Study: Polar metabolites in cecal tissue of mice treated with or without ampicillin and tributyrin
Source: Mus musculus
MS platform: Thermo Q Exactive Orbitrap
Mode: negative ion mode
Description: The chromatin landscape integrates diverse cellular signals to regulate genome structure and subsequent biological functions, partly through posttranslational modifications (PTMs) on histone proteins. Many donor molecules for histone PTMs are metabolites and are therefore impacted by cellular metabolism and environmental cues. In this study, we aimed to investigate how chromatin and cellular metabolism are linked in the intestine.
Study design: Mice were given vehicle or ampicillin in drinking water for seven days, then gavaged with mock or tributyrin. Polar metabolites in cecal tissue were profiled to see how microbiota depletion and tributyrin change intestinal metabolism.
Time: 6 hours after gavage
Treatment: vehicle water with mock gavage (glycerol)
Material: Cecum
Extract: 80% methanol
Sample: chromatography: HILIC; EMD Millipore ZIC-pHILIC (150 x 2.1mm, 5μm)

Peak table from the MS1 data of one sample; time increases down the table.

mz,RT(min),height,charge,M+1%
282.138,5.82,1.4e5,2,30
60.978,5.82,1.4e5,-,-
138.056,5.82,7.4e4,-,-
94.995,5.82,3.9e4,-,-
531.333,5.83,5.5e4,1,35
569.274,5.83,4.6e4,-,-
121.052,5.85,3.5e5,-,-
120.057,5.85,3.2e5,1,5
118.041,5.85,2.8e5,-,-
96.960,5.85,2.8e5,-,-
130.041,5.85,2.7e5,-,-
147.068,5.85,2.3e5,-,-
124.052,5.85,2.3e5,-,-
107.025,5.85,2.2e5,-,-
136.052,5.85,2.2e5,-,-
131.036,5.85,2.2e5,-,-
122.036,5.85,2.1e5,-,-
159.068,5.85,2.1e5,-,-
171.068,5.85,2.0e5,-,-
163.063,5.85,2.0e5,-,-
157.052,5.85,2.0e5,-,-
150.067,5.85,2.0e5,-,-
148.052,5.85,2.0e5,-,-
186.079,5.85,1.8e5,-,-
134.072,5.85,1.6e5,-,-
108.057,5.85,1.6e5,-,-
81.046,5.85,1.5e5,-,-
96.057,5.85,1.4e5,-,-
96.009,5.85,1.3e5,-,-
173.083,5.85,1.2e5,-,-
61.008,5.85,1.1e5,-,-
172.063,5.85,1.1e5,-,-
144.057,5.85,1.0e5,-,-
149.047,5.85,1.0e5,-,-
116.026,5.85,9.4e4,-,-
175.063,5.85,9.0e4,-,-
93.010,5.85,8.8e4,-,-
177.078,5.85,8.8e4,-,-
198.079,5.85,8.5e4,-,-
162.067,5.85,8.3e4,-,-
190.074,5.85,7.8e4,-,-
161.083,5.85,7.7e4,-,-
104.026,5.85,7.6e4,-,-
97.041,5.85,7.5e4,-,-
162.078,5.85,7.5e4,-,-
213.089,5.85,7.5e4,-,-
98.036,5.85,7.1e4,-,-
189.078,5.85,6.8e4,-,-
135.031,5.85,6.4e4,-,-
67.030,5.85,6.3e4,-,-
110.044,5.85,5.9e4,-,-
119.061,5.85,5.7e4,-,-
158.047,5.85,5.6e4,-,-
117.021,5.85,5.5e4,-,-
100.041,5.85,5.1e4,-,-
146.036,5.85,5.1e4,-,-
191.058,5.85,4.8e4,-,-
140.047,5.85,4.7e4,-,-
79.030,5.85,4.6e4,-,-
212.094,5.85,4.3e4,-,-
290.638,5.85,3.7e4,-,-
135.020,5.85,3.4e4,-,-
486.238,5.86,1.6e5,1,23
581.279,5.86,1.0e5,-,-
517.283,5.86,7.0e4,-,-
194.049,5.88,2.5e5,1,11
72.993,5.88,1.6e5,-,-
275.131,5.88,4.9e4,-,-
94.030,5.88,4.7e4,-,-
97.066,5.88,3.5e4,-,-
565.284,5.89,1.7e5,1,38
520.268,5.89,7.0e4,-,-
463.307,5.89,6.8e4,-,-
121.030,5.91,1.7e5,-,-
114.936,5.91,1.6e5,-,-
61.008,5.91,1.3e5,-,-
112.017,5.91,8.4e4,-,-
125.991,5.91,5.3e4,-,-
471.312,5.92,3.0e5,1,32
496.268,5.92,3.4e4,-,-
66.010,5.95,2.2e5,-,-
337.039,5.95,3.3e4,-,-
495.274,5.95,3.7e4,-,-
72.992,5.98,1.9e5,-,-
126.996,5.98,4.2e4,-,-
79.957,5.98,3.8e4,-,-
552.295,5.98,1.0e5,1,26
60.931,6.01,4.5e4,-,-
299.008,6.01,4.4e4,-,-
432.981,6.01,3.4e4,-,-
604.043,6.01,4.8e4,-,-
204.034,6.04,3.2e5,1,10
121.030,6.04,1.7e5,-,-
112.017,6.04,1.2e5,-,-
208.986,6.04,4.3e4,-,-
165.019,6.04,3.9e4,-,-
87.072,6.04,3.7e4,-,-
600.049,6.04,1.2e5,1,25
128.010,6.07,2.7e5,-,-
114.936,6.07,1.9e5,-,-
